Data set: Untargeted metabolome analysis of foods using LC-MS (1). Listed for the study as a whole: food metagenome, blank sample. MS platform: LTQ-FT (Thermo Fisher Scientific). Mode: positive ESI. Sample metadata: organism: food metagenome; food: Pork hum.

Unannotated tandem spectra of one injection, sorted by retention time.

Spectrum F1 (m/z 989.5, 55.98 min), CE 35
Product m/z = 403.8,425.5,455.5,473.5,631.4,794.4,816.6,931.4,947.6,981.6
I = 49.4,68.8,68.1,47.9,87.3,58.0,79.7,51.1,47.5,100.0

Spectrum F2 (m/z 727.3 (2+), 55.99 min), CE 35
Product m/z = 291.7,478.2,669.9,671.3,842.8,955.2,1039.6,1172.1,1242.4
I = 31.7,43.9,18.4,37.9,52.5,11.6,100.0,10.3,8.3

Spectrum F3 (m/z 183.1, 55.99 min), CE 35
Product m/z = 128.9,146.8,164.9
I = 9.8,50.4,100.0

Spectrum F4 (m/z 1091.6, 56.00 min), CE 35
Product m/z = 411.2,480.3,560.7,752.6,963.0,975.4,1022.6,1032.2,1042.6,1069.8
I = 16.2,17.2,100.0,57.5,13.8,26.6,42.4,18.3,52.1,24.2

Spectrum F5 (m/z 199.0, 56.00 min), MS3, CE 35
Product m/z = 153.2,171.1,181.1
I = 4.7,15.7,100.0

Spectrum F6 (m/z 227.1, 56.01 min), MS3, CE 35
Product m/z = 149.1,157.0,171.0,181.1,184.2,185.3,199.3,209.2
I = 21.5,71.5,29.2,12.2,5.5,13.1,100.0,19.5

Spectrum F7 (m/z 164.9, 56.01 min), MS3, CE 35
Product m/z = 128.9,146.9
I = 16.0,100.0

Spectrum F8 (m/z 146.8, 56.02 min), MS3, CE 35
Product m/z = 68.9,101.2,103.2,128.9
I = 100.0,5.5,29.5,56.7

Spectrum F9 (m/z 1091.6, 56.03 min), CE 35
Product m/z = 586.5,610.3,619.5,797.0,871.1,1026.4,1030.6,1056.1,1073.6,1078.9
I = 34.0,24.9,71.5,38.0,21.6,77.8,21.6,6.7,25.1,100.0

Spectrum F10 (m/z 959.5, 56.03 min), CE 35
Product m/z = 795.4,797.5,832.9,844.3
I = 24.8,49.0,45.2,100.0

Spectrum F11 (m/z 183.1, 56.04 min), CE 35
Product m/z = 128.9,146.8,165.0
I = 10.4,52.3,100.0

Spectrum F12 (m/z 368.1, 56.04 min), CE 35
Product m/z = 114.0,205.1,239.3,255.1,269.4,275.1,279.1,350.3
I = 100.0,5.9,6.3,51.8,4.4,10.4,6.1,13.0

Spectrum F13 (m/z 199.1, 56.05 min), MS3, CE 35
Product m/z = 153.2,157.2,171.1,181.1,182.3,199.2
I = 8.3,11.6,28.6,100.0,10.3,9.9

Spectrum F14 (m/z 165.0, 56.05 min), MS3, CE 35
Product m/z = 128.8,146.9
I = 18.8,100.0

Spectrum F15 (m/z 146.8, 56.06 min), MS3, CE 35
Product m/z = 68.8,85.0,110.9,128.8
I = 100.0,52.7,31.2,55.9

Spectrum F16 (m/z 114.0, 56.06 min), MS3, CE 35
Product m/z = 85.6,86.2
I = 100.0,12.4

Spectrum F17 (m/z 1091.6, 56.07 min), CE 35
Product m/z = 509.4,828.1
I = 69.5,100.0

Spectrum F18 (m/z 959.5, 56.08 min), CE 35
Product m/z = 474.6,485.5,514.2,746.7,813.4,868.2,887.2,923.6,926.8,941.9
I = 12.4,36.8,48.3,13.5,15.8,32.6,32.4,100.0,82.3,11.2

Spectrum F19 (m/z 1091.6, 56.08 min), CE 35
Product m/z = 963.4
I = 100.0

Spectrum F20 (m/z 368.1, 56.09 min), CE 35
Product m/z = 114.0,205.2,255.1,275.3,321.2,337.7,349.3,350.3,351.6
I = 100.0,4.5,46.4,8.0,4.3,4.0,14.1,14.1,4.3

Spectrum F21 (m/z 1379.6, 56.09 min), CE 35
Product m/z = 372.8,944.5,1119.3,1253.0,1262.4,1359.4
I = 9.4,44.4,20.2,59.3,47.5,100.0

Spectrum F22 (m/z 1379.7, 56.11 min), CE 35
Product m/z = 370.6,440.5,1121.3,1366.2
I = 37.6,57.3,100.0,87.9

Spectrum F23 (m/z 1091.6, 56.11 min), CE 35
Product m/z = 304.3,881.2
I = 100.0,50.0

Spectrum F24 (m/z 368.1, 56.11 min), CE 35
Product m/z = 114.0,170.9,255.1,323.3,349.3,350.4
I = 100.0,4.7,53.0,6.2,12.8,7.2

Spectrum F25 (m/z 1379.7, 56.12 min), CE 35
Product m/z = 465.2,566.8,1075.0
I = 100.0,29.6,94.5

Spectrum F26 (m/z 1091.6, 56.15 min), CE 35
Product m/z = 608.6,703.1,752.2,756.6,1078.2
I = 63.0,9.7,12.0,8.2,100.0

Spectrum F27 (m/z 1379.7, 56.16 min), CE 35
Product m/z = 905.1,917.6,1212.2,1246.6,1267.7,1270.3,1305.1,1328.0,1335.6,1359.3
I = 27.8,73.2,22.6,26.4,78.3,100.0,77.0,22.2,38.0,63.2

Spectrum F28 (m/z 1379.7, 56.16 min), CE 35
Product m/z = 402.7,1075.1,1077.9,1241.6,1244.0
I = 30.7,100.0,8.1,61.0,28.6

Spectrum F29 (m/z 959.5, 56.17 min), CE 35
Product m/z = 281.2,384.3,659.0,717.3,848.8,852.8,861.9,862.6,946.2,947.9
I = 26.6,32.3,100.0,25.9,63.4,85.0,33.3,50.3,46.5,33.8

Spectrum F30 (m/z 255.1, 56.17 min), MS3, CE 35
Product m/z = 137.0,138.0,145.1,171.1,173.0,199.2,209.9,211.1,227.0,237.0
I = 93.3,9.5,29.1,8.7,17.5,100.0,15.9,23.1,77.4,68.0
